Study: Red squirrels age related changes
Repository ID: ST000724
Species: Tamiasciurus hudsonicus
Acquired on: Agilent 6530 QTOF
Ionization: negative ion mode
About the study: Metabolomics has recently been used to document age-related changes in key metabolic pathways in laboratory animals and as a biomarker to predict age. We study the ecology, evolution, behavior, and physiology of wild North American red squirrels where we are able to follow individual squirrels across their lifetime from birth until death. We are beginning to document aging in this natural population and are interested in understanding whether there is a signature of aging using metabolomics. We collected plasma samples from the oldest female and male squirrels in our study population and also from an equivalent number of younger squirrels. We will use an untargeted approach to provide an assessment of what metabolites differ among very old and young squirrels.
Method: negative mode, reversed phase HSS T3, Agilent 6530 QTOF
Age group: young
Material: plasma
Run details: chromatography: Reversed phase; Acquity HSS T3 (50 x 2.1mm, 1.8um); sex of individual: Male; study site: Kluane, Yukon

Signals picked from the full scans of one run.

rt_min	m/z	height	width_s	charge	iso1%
3.11	87.046	3.1e3	9	-	-
3.11	241.920	2.7e3	11	-	-
3.11	230.993	2.6e3	11	-	-
3.12	199.805	4.3e3	4	-	-
3.12	259.816	2.6e3	7	-	-
3.12	243.918	2.0e3	11	-	-
3.13	368.972	9.6e3	5	1	18
3.13	197.808	8.7e3	4	-	-
3.13	240.978	8.8e3	7	-	-
3.13	195.810	7.6e3	5	-	-
3.13	230.950	4.0e3	8	-	-
3.13	231.992	1.9e3	13	-	-
3.14	255.822	7.9e3	7	1	7
3.16	225.082	1.9e3	3	-	-
3.18	205.839	2.1e3	19	-	-
3.19	149.025	3.8e3	12	-	-
3.19	207.836	2.0e3	17	-	-
3.21	207.050	2.7e3	61	-	-
3.22	285.005	1.8e3	15	-	-
3.22	203.996	1.7e3	12	-	-
3.25	414.085	1.7e3	8	-	-
3.26	378.945	2.4e3	13	1	15
3.28	179.055	2.3e3	35	-	-
3.33	329.088	3.2e3	6	-	-
3.34	381.079	2.1e3	4	1	26
3.38	276.062	5.3e3	5	-	-
3.38	343.976	3.9e3	5	-	-
3.38	246.995	2.0e3	11	-	-
3.38	344.972	1.7e3	4	-	-
3.39	437.214	1.2e4	3	1	24
3.39	286.091	1.0e4	5	1	13
3.39	459.196	3.1e3	3	-	-
3.39	345.972	2.6e3	5	1	17
3.39	342.970	2.2e3	4	-	-
3.39	354.078	1.8e3	5	-	-
3.41	238.075	1.7e3	6	-	-
3.43	382.100	2.5e3	8	1	25
3.44	212.002	1.1e4	6	-	-
3.44	176.038	7.8e3	5	-	-
3.49	175.013	3.4e3	8	-	-
3.50	194.046	3.3e3	6	1	17
3.51	185.043	5.5e3	10	-	-
3.51	117.153	2.3e3	8	-	-
3.54	167.033	3.1e3	7	-	-
3.56	213.038	2.4e3	6	-	-
3.59	215.034	2.4e3	7	-	-
3.60	483.077	4.8e3	5	1	22
3.60	343.068	4.6e3	5	1	21
3.60	345.122	4.5e3	3	-	-
3.60	309.145	3.8e3	3	-	-
3.60	347.118	1.7e3	3	-	-
3.61	197.048	1.0e4	10	-	-
3.61	343.124	5.1e3	4	-	-
3.61	304.055	2.2e3	3	-	-
3.61	291.094	1.8e3	5	-	-
3.62	289.096	4.9e3	5	-	-
3.62	71.051	2.0e3	6	-	-
3.62	304.058	1.7e3	5	-	-
3.63	217.019	7.7e3	8	-	-
3.63	237.044	3.0e3	6	-	-
3.63	487.113	2.7e3	9	-	-
3.64	274.041	9.0e3	8	-	-
3.64	230.013	4.0e3	11	-	-
3.64	301.066	2.1e3	11	-	-
3.65	212.002	1.1e4	7	-	-
3.65	303.071	7.3e3	4	-	-
3.65	656.226	2.3e3	6	-	-
3.65	489.108	1.9e3	5	1	41
3.65	187.062	1.7e3	5	-	-
3.66	655.226	5.8e3	7	1	42
3.66	839.310	4.8e3	6	1	63
3.66	649.210	3.8e3	7	1	50
3.66	870.260	3.5e3	6	1	49
3.66	300.072	2.8e3	6	-	-
3.66	497.141	2.8e3	7	-	-
3.66	523.142	1.8e3	7	-	-
3.67	191.019	7.9e3	6	1	10
3.67	432.151	6.7e3	8	-	-
3.67	841.306	5.7e3	6	1	55
3.67	433.147	4.4e3	8	-	-
3.67	195.113	4.1e3	5	-	-
3.67	116.052	3.4e3	6	-	-
3.67	868.264	3.1e3	6	1	62
3.67	665.182	2.8e3	6	1	45
3.68	249.086	3.6e3	8	-	-
3.68	243.051	3.4e3	7	-	-
3.68	491.121	2.8e3	9	1	34
3.68	189.076	2.6e3	5	-	-
3.68	489.111	2.3e3	9	-	-
3.68	328.069	2.1e3	4	-	-
3.68	427.099	1.9e3	4	-	-
3.68	434.205	1.9e3	7	-	-
3.68	264.048	1.7e3	8	-	-
3.69	371.121	3.1e3	5	1	24
3.69	324.006	3.2e3	6	-	-
3.69	285.059	2.8e3	4	-	-
3.70	299.072	4.6e3	10	-	-
3.70	323.013	4.6e3	5	-	-
3.71	253.061	9.6e3	8	-	-
3.71	343.990	1.9e3	6	-	-
